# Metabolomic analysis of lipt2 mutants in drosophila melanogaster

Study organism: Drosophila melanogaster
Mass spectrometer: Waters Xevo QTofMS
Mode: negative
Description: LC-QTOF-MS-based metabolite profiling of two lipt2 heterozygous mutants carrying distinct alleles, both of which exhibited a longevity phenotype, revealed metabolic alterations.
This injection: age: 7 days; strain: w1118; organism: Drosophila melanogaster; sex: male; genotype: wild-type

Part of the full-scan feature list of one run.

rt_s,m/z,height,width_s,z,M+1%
11,202.988,2.9e1,11,-,-
15,217.006,9.7e1,11,-,-
17,118.917,2.0e1,13,-,-
19,187.012,1.5e2,3,-,-
19,269.016,3.4e1,4,-,-
20,201.027,6.1e2,6,1,22
21,141.018,1.1e3,5,1,5
21,299.005,1.5e2,4,1,22
21,283.032,1.2e2,3,1,28
21,127.002,1.2e2,6,1,8
21,142.976,1.2e2,5,-,-
21,238.996,1.1e2,4,-,-
21,352.952,9.6e1,3,-,-
21,321.003,8.0e1,4,-,-
21,494.958,6.9e1,3,-,-
21,381.006,6.4e1,4,-,-
21,480.969,5.5e1,4,-,-
21,254.972,4.5e1,4,-,-
21,119.037,2.4e1,7,-,-
21,224.981,1.7e1,3,-,-
21,156.992,1.0e3,5,1,6
21,336.975,1.2e2,3,1,6
21,434.952,1.0e2,5,-,-
21,173.105,6.0e1,6,1,12
21,223.024,5.0e1,4,-,-
21,630.907,3.0e1,3,-,-
21,712.914,2.8e1,3,-,-
21,271.084,2.4e1,3,-,-
23,236.066,1.6e2,3,-,-
23,387.970,2.1e1,3,-,-
24,154.063,9.1e2,4,1,9
24,152.084,7.0e2,2,-,-
24,186.021,6.6e1,2,-,-
24,170.045,4.7e1,3,-,-
25,88.041,1.6e2,4,-,-
25,127.052,4.9e1,5,-,-
26,124.008,1.4e3,4,1,4
26,145.063,5.1e2,5,-,-
26,104.037,1.1e2,4,-,-
26,239.081,7.9e1,5,-,-
26,131.044,7.7e1,6,-,-
26,118.052,6.9e1,5,-,-
26,214.052,6.0e1,5,-,-
26,284.101,5.4e1,4,-,-
26,179.057,6.0e2,5,1,9
26,89.026,1.3e2,6,-,-
26,71.014,1.2e2,5,1,7
26,101.025,1.2e2,6,-,-
26,501.121,1.1e2,3,1,18
26,119.036,8.6e1,6,-,-
26,468.129,8.4e1,4,-,-
26,113.026,7.7e1,7,-,-
26,143.036,6.3e1,5,-,-
26,181.072,4.7e1,5,-,-
26,344.102,4.7e1,6,-,-
26,753.216,3.8e1,4,-,-
26,473.166,2.2e1,5,-,-
27,376.105,1.0e3,6,1,15
27,466.127,7.6e2,4,-,-
27,718.225,4.5e2,4,1,31
27,487.184,1.9e2,4,-,-
27,808.248,1.3e2,3,-,-
27,387.120,1.1e2,7,1,20
27,164.040,8.4e1,6,-,-
27,161.046,8.0e1,6,-,-
27,556.171,5.9e1,4,-,-
27,506.164,5.3e1,2,-,-
27,446.161,4.8e1,3,-,-
28,401.133,6.2e2,6,1,18
28,456.177,1.1e2,5,-,-
28,341.112,1.0e2,7,-,-
28,164.038,9.5e1,6,-,-
28,294.125,6.3e1,2,-,-
28,743.246,2.7e1,4,-,-
28,149.050,2.6e1,3,-,-
28,114.057,4.1e2,6,1,9
28,307.079,3.9e1,4,-,-
28,649.202,2.8e1,6,-,-
29,559.169,6.8e1,6,-,-
29,584.198,4.8e1,7,1,27
30,482.129,1.1e2,6,-,-
30,320.082,3.8e1,6,1,15
30,483.143,1.7e1,4,-,-
31,168.045,1.7e2,8,-,-
31,228.065,5.6e1,9,-,-
31,665.204,5.4e1,6,-,-
31,173.009,2.1e1,5,-,-
31,140.013,3.4e2,8,-,-
31,78.960,6.4e1,8,-,-
31,116.073,5.8e1,4,-,-
31,323.080,5.1e1,5,-,-
33,242.081,2.0e2,8,1,10
33,215.118,3.2e1,6,-,-
35,148.044,8.0e1,3,-,-
38,156.992,6.0e1,17,-,-
39,141.017,1.2e2,20,-,-
44,217.006,7.2e1,15,-,-
45,127.001,3.6e1,9,-,-
47,529.136,3.1e1,4,-,-
47,96.970,2.9e1,4,-,-
48,253.073,8.5e2,5,1,7
48,507.151,2.2e2,5,-,-
48,78.960,3.7e1,6,-,-
49,130.089,1.3e2,7,-,-
51,293.108,1.9e1,4,-,-
52,146.046,1.9e3,6,1,7
52,128.036,2.1e2,6,-,-
52,102.058,7.1e1,5,-,-
52,331.057,3.3e1,6,-,-
52,386.111,2.2e1,5,-,-
52,118.922,2.1e1,7,-,-
53,132.031,8.0e2,6,1,5
53,88.042,4.5e1,6,-,-
53,133.033,4.3e1,7,-,-
54,333.062,5.7e1,4,-,-
54,301.066,3.1e1,6,-,-
54,115.005,2.7e1,5,-,-
56,258.038,3.5e1,6,-,-
56,124.010,1.7e1,4,-,-
58,217.007,5.4e1,15,-,-
58,127.003,2.7e1,4,-,-
59,156.990,3.5e1,15,-,-
61,413.095,4.7e1,4,-,-
61,165.041,2.2e1,8,-,-
61,89.026,2.0e1,5,-,-
61,195.051,5.4e3,6,-,-
61,391.112,4.3e2,3,1,16
62,96.970,9.7e2,6,-,-
62,195.298,6.7e2,4,-,-
62,196.059,4.6e2,6,-,-
62,293.029,2.9e2,3,-,-
62,176.936,2.0e2,4,-,-
62,78.962,1.2e2,6,-,-
62,129.020,1.1e2,13,-,-
62,177.042,4.2e1,6,-,-
62,193.036,3.2e1,5,-,-
62,135.030,2.8e1,6,-,-
62,75.010,1.7e1,6,-,-
63,197.055,1.2e2,8,-,-
63,196.473,2.0e1,6,-,-
64,167.022,1.4e2,3,-,-
64,132.948,1.3e2,6,-,-
64,134.944,5.0e1,7,-,-
65,72.945,4.8e1,5,-,-
66,70.947,6.1e1,6,-,-
66,253.075,1.8e1,7,-,-
67,391.114,5.8e1,4,-,-
68,357.002,4.5e1,3,-,-
68,519.053,1.7e1,5,-,-
69,259.024,2.4e2,13,-,-
69,387.084,3.7e1,4,-,-
70,175.026,5.3e1,7,-,-
70,270.984,2.5e1,4,-,-
70,111.009,4.6e1,8,-,-
70,143.000,3.3e1,6,-,-
71,226.998,7.7e2,8,1,7
71,173.010,1.8e2,8,-,-
71,99.010,1.4e2,9,1,6
72,208.988,8.9e1,7,-,-
72,191.022,8.8e1,10,1,12
72,112.990,5.8e1,8,-,-
73,210.985,3.0e1,5,-,-
73,260.028,2.6e1,8,-,-
74,445.055,5.6e1,3,-,-
75,286.061,4.6e1,4,-,-
75,267.075,5.9e1,6,-,-
75,289.039,3.6e1,5,-,-
76,272.945,1.2e2,6,-,-
76,116.894,2.0e1,4,-,-
77,78.921,6.1e1,4,-,-
77,80.920,5.7e1,4,-,-
77,431.041,2.2e1,4,-,-
77,171.008,5.3e2,4,1,6
77,160.847,3.7e1,4,-,-
78,193.036,8.0e1,4,-,-
78,78.960,3.9e1,6,-,-
78,119.036,2.5e1,14,-,-
80,253.069,1.7e1,6,-,-
81,152.999,2.9e1,5,-,-
82,202.990,2.6e1,25,-,-
83,112.988,1.7e1,8,-,-
84,89.026,2.8e2,6,1,4
85,241.009,4.9e1,4,-,-
87,179.058,2.3e1,4,-,-
88,184.003,1.9e1,7,-,-
90,217.006,8.0e1,24,-,-
92,259.027,3.1e1,6,-,-
92,119.034,2.8e1,10,-,-
94,174.100,5.3e2,6,-,-
94,164.072,7.6e1,5,1,11
94,173.097,4.3e1,3,-,-
95,118.920,4.8e1,6,-,-
96,168.990,3.1e1,6,-,-
98,118.918,2.0e1,4,-,-
101,127.003,4.5e1,49,-,-
103,240.970,1.7e1,8,-,-
105,202.989,3.6e1,14,-,-
105,118.922,1.9e1,4,-,-
108,217.003,8.1e1,7,-,-
108,128.037,7.1e1,5,-,-
